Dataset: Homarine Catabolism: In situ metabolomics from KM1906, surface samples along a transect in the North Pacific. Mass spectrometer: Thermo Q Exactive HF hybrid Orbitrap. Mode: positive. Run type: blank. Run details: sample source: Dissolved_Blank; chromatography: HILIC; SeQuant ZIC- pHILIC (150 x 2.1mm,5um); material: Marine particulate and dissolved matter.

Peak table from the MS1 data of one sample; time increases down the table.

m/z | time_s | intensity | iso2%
96.056 | 453 | 6.1e4 | -
392.288 | 453 | 5.7e4 | -
184.170 | 453 | 5.3e4 | -
354.051 | 454 | 9.0e4 | -
96.045 | 454 | 8.8e4 | -
91.030 | 454 | 8.2e4 | -
212.074 | 454 | 7.5e4 | -
60.058 | 454 | 5.3e4 | -
340.268 | 454 | 4.6e4 | -
141.139 | 455 | 6.4e4 | -
230.248 | 455 | 5.4e4 | -
85.051 | 455 | 5.3e4 | -
84.057 | 456 | 4.9e4 | -
69.045 | 456 | 4.1e4 | -
82.053 | 457 | 5.0e4 | -
343.295 | 457 | 3.7e4 | -
118.421 | 458 | 9.4e4 | -
93.022 | 458 | 5.4e4 | -
156.138 | 458 | 4.4e4 | -
164.045 | 458 | 4.3e4 | -
89.080 | 458 | 4.1e4 | -
316.188 | 458 | 3.7e4 | -
174.055 | 459 | 6.3e4 | -
125.090 | 460 | 4.4e4 | -
300.885 | 460 | 4.1e4 | -
240.142 | 461 | 5.0e4 | -
358.201 | 461 | 4.3e4 | -
123.055 | 461 | 3.9e4 | -
127.087 | 461 | 3.6e4 | -
107.061 | 461 | 3.2e4 | -
111.069 | 461 | 2.3e4 | -
140.126 | 462 | 4.1e4 | -
329.280 | 462 | 3.6e4 | -
142.080 | 462 | 2.9e4 | -
168.063 | 462 | 2.8e4 | -
112.087 | 462 | 2.7e4 | -
157.097 | 462 | 2.5e4 | -
66.035 | 462 | 2.2e4 | -
77.039 | 462 | 2.1e4 | -
261.121 | 462 | 7.7e4 | -
193.095 | 462 | 3.9e4 | -
384.403 | 462 | 3.9e4 | -
369.135 | 462 | 3.5e4 | -
158.118 | 462 | 2.9e4 | -
200.088 | 462 | 2.8e4 | -
117.049 | 462 | 2.3e4 | -
186.149 | 462 | 1.7e4 | -
100.051 | 462 | 1.7e4 | -
198.128 | 462 | 1.6e4 | -
274.274 | 463 | 6.5e4 | -
93.138 | 463 | 4.8e4 | -
198.087 | 463 | 3.9e4 | -
130.967 | 463 | 3.0e4 | -
248.163 | 463 | 2.1e4 | -
189.123 | 463 | 1.7e4 | -
170.154 | 463 | 1.6e4 | -
158.154 | 464 | 8.4e4 | -
251.223 | 464 | 2.4e4 | -
208.181 | 464 | 2.1e4 | -
475.893 | 464 | 2.0e4 | -
183.149 | 464 | 1.9e4 | -
210.930 | 464 | 1.8e4 | -
149.014 | 465 | 3.5e4 | -
93.045 | 465 | 3.2e4 | -
147.080 | 465 | 2.7e4 | -
680.480 | 465 | 2.6e4 | -
208.170 | 465 | 2.1e4 | -
186.196 | 465 | 2.0e4 | -
355.368 | 466 | 3.2e4 | -
211.108 | 466 | 3.1e4 | -
420.332 | 466 | 2.4e4 | -
109.076 | 466 | 2.4e4 | -
188.032 | 466 | 2.3e4 | -
122.060 | 466 | 1.9e4 | -
136.062 | 466 | 1.9e4 | -
95.019 | 466 | 1.8e4 | -
179.064 | 466 | 1.8e4 | -
324.217 | 466 | 1.7e4 | -
68.050 | 466 | 1.6e4 | -
149.117 | 467 | 2.5e4 | -
80.948 | 467 | 2.1e4 | -
137.130 | 467 | 1.9e4 | -
198.149 | 467 | 1.8e4 | -
166.975 | 467 | 1.7e4 | -
132.965 | 467 | 1.6e4 | -
312.040 | 468 | 5.6e4 | -
295.058 | 468 | 2.4e4 | -
357.098 | 468 | 2.4e4 | -
127.050 | 468 | 2.1e4 | -
113.060 | 468 | 2.0e4 | -
151.012 | 468 | 1.9e4 | -
396.395 | 469 | 2.1e4 | -
84.081 | 469 | 1.9e4 | -
343.154 | 469 | 1.6e4 | -
75.094 | 470 | 2.2e4 | -
196.975 | 470 | 1.7e4 | -
330.264 | 470 | 1.6e4 | -
141.034 | 471 | 3.0e4 | -
199.127 | 471 | 1.9e4 | -
356.279 | 471 | 1.8e4 | -
106.065 | 471 | 1.6e4 | -
138.136 | 472 | 5.3e4 | -
147.984 | 472 | 2.7e4 | -
332.186 | 472 | 2.2e4 | -
243.055 | 472 | 2.2e4 | -
378.862 | 472 | 2.2e4 | -
397.916 | 472 | 2.0e4 | -
200.071 | 472 | 1.7e4 | -
227.212 | 472 | 1.5e4 | -
291.070 | 473 | 2.4e4 | -
160.097 | 473 | 1.8e4 | -
262.144 | 473 | 1.5e4 | -
314.147 | 474 | 2.4e4 | -
97.065 | 474 | 2.0e4 | -
352.909 | 474 | 1.9e4 | -
162.111 | 474 | 1.7e4 | -
125.107 | 474 | 5.1e4 | -
217.061 | 474 | 2.2e4 | -
109.065 | 474 | 1.7e4 | -
230.065 | 474 | 1.6e4 | -
202.180 | 475 | 2.5e4 | -
157.170 | 475 | 1.7e4 | -
230.098 | 475 | 1.7e4 | -
174.993 | 475 | 1.5e4 | -
124.100 | 476 | 9.0e4 | -
145.097 | 476 | 1.6e4 | -
286.117 | 477 | 2.2e4 | -
153.077 | 477 | 1.8e4 | -
98.060 | 478 | 2.0e4 | -
198.128 | 478 | 1.9e4 | -
185.117 | 478 | 1.6e4 | -
77.039 | 479 | 2.7e4 | -
209.013 | 479 | 2.2e4 | -
234.918 | 479 | 2.2e4 | -
212.033 | 480 | 3.3e4 | -
256.059 | 480 | 2.6e4 | -
176.092 | 480 | 1.8e4 | -
174.112 | 480 | 1.8e4 | -
188.027 | 480 | 1.7e4 | -
126.091 | 480 | 1.6e4 | -
475.893 | 480 | 1.5e4 | -
212.074 | 481 | 5.4e4 | -
172.097 | 481 | 2.9e4 | -
106.053 | 481 | 2.2e4 | -
402.884 | 481 | 2.0e4 | -
253.095 | 482 | 2.4e4 | -
162.076 | 482 | 1.6e4 | -
170.154 | 483 | 1.9e4 | -
284.295 | 483 | 1.6e4 | -
168.066 | 485 | 3.1e4 | -
142.080 | 485 | 2.7e4 | -
72.045 | 485 | 1.6e4 | -
207.018 | 486 | 4.1e4 | -
199.127 | 486 | 2.0e4 | -
218.045 | 486 | 1.9e4 | -
180.102 | 486 | 1.5e4 | -
96.033 | 486 | 1.5e4 | -
157.170 | 487 | 1.9e4 | -
216.159 | 487 | 1.6e4 | -
89.060 | 487 | 1.5e4 | -
141.113 | 488 | 8.8e4 | -
125.082 | 488 | 2.4e4 | -
186.185 | 488 | 2.3e4 | -
162.112 | 488 | 2.1e4 | -
122.060 | 488 | 2.0e4 | -
438.379 | 488 | 1.6e4 | -
142.869 | 488 | 1.5e4 | -
144.102 | 488 | 1.8e4 | -
425.267 | 488 | 1.5e4 | -
217.159 | 489 | 1.5e4 | -
207.040 | 490 | 1.9e4 | -
165.924 | 491 | 3.0e4 | -
167.922 | 491 | 2.9e4 | -
318.939 | 491 | 1.9e4 | -
149.971 | 491 | 1.8e4 | -
244.093 | 491 | 1.6e4 | -
155.118 | 491 | 1.6e4 | -
112.051 | 492 | 4.8e4 | -
337.983 | 492 | 4.5e4 | -
133.105 | 492 | 1.7e4 | -
227.201 | 492 | 1.5e4 | -
134.081 | 493 | 4.4e4 | -
141.983 | 493 | 1.9e4 | -
233.055 | 493 | 1.9e4 | -
547.915 | 493 | 1.7e4 | -
136.076 | 493 | 1.7e4 | -
116.053 | 493 | 1.7e4 | -
227.212 | 493 | 1.7e4 | -
127.112 | 493 | 1.6e4 | -
335.986 | 494 | 3.3e4 | -
117.139 | 494 | 2.5e4 | -
246.243 | 494 | 1.8e4 | -
102.067 | 495 | 1.9e4 | -
144.077 | 495 | 1.7e4 | -
166.086 | 495 | 1.7e4 | -
154.086 | 495 | 1.6e4 | -
251.985 | 495 | 1.6e4 | -
137.107 | 495 | 1.6e4 | -
288.290 | 496 | 2.2e4 | -
420.847 | 496 | 1.7e4 | -
